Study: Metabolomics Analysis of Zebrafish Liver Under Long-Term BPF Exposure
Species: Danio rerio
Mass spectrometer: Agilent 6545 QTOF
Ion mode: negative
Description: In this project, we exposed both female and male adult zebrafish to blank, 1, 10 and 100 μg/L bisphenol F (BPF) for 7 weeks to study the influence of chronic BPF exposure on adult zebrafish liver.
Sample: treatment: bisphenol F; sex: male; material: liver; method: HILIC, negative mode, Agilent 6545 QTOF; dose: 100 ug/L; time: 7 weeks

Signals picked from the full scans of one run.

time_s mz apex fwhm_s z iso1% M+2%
557 85.0 3.4e2 8 - - -
558 167.0 9.2e2 14 - - -
559 145.0 1.6e3 35 - - -
562 188.9 4.3e2 30 - - -
564 91.0 1.6e3 14 - - -
568 91.0 1.6e3 8 - - -
574 91.0 1.5e3 4 - - -
578 91.0 1.5e3 7 - - -
584 194.9 6.1e2 80 - - -
586 173.0 1.1e3 65 - - -
586 77.0 4.0e2 171 - - -
589 293.2 2.2e2 8 - - -
592 96.0 3.6e2 31 - - -
592 97.0 3.1e2 25 - - -
594 154.9 2.9e2 15 - - -
609 115.1 3.0e2 28 - - -
612 238.9 4.6e2 7 - - -
612 96.0 3.7e2 59 - - -
616 97.0 3.0e2 14 - - -
617 191.0 3.8e2 8 - - -
624 560.9 3.0e2 46 - - -
631 143.1 3.3e2 11 - - -
638 133.0 2.9e2 17 - - -
646 104.0 9.6e2 229 - - -
647 560.9 3.2e2 23 - - -
649 293.2 3.3e2 25 - - -
655 293.2 2.7e2 6 - - -
658 85.0 2.6e2 15 - - -
669 133.0 2.5e2 14 - - -
675 293.2 2.4e2 10 - - -
676 560.9 2.6e2 4 - - -
682 96.0 3.9e2 6 - - -
685 283.3 3.4e2 20 - - -
685 143.1 2.5e2 7 - - -
695 116.9 2.7e2 5 - - -
696 85.0 3.4e2 7 - - -
708 283.3 3.2e2 25 - - -
710 89.0 4.2e2 193 - - -
712 143.1 3.0e2 6 - - -
713 133.0 3.1e2 11 - - -
719 250.0 3.3e2 30 - - -
720 560.9 3.0e2 18 - - -
734 234.9 3.3e2 46 - - -
734 293.2 2.9e2 11 - - -
744 115.1 2.8e2 9 - - -
746 107.9 2.8e2 11 - - -
748 123.9 3.2e2 25 - - -
752 194.9 3.0e2 9 - - -
755 283.3 3.0e2 24 - - -
756 250.0 2.5e2 13 - - -
760 96.0 3.2e2 13 - - -
763 77.0 3.2e2 13 - - -
765 293.2 2.7e2 14 - - -
769 107.9 3.4e2 11 - - -
771 173.0 4.1e2 21 - - -
771 283.3 3.2e2 33 - - -
772 194.9 3.5e2 11 - - -
774 77.0 2.8e2 17 - - -
778 96.0 3.3e2 11 - - -
789 293.2 2.7e2 11 - - -
804 107.9 3.3e2 39 - - -
814 123.9 3.5e2 22 - - -
815 96.0 2.9e2 10 - - -
824 97.0 1.6e3 115 - - -
831 156.9 9.5e2 241 - - -
832 234.9 4.4e2 93 - - -
834 175.0 6.2e3 281 - - -
835 191.0 1.2e3 259 - - -
845 293.2 2.6e2 10 - - -
849 283.3 2.6e2 13 - - -
850 96.0 2.6e2 7 - - -
850 89.0 2.4e2 7 - - -
866 293.2 2.4e2 10 - - -
872 283.3 3.1e2 15 - - -
884 339.9 2.5e2 12 - - -
894 107.9 3.2e2 14 - - -
906 77.0 3.0e2 12 - - -
906 125.9 2.8e2 18 - - -
913 123.9 4.5e2 101 - - -
919 77.0 3.2e2 10 - - -
924 96.0 2.7e2 8 - - -
934 328.9 2.4e2 7 - - -
939 293.2 2.4e2 24 - - -
951 77.0 4.0e2 35 - - -
959 105.9 8.1e2 83 - - -
959 293.2 4.1e2 10 - - -
960 249.0 7.5e4 5 - - -
960 337.9 6.1e3 6 - - -
960 560.9 3.3e3 5 - - -
960 339.9 2.3e3 5 - - -
960 91.0 2.0e3 377 - - -
960 173.0 1.9e3 9 - - -
960 283.3 4.9e2 9 - - -
960 328.9 3.7e2 6 - - -
964 119.0 4.1e4 8 - - -
964 966.0 7.0e3 10 - - -
970 196.0 3.8e2 39 - - -
971 491.0 3.4e2 105 - - -
971 265.0 2.9e2 12 - - -
975 325.0 2.8e2 14 - - -
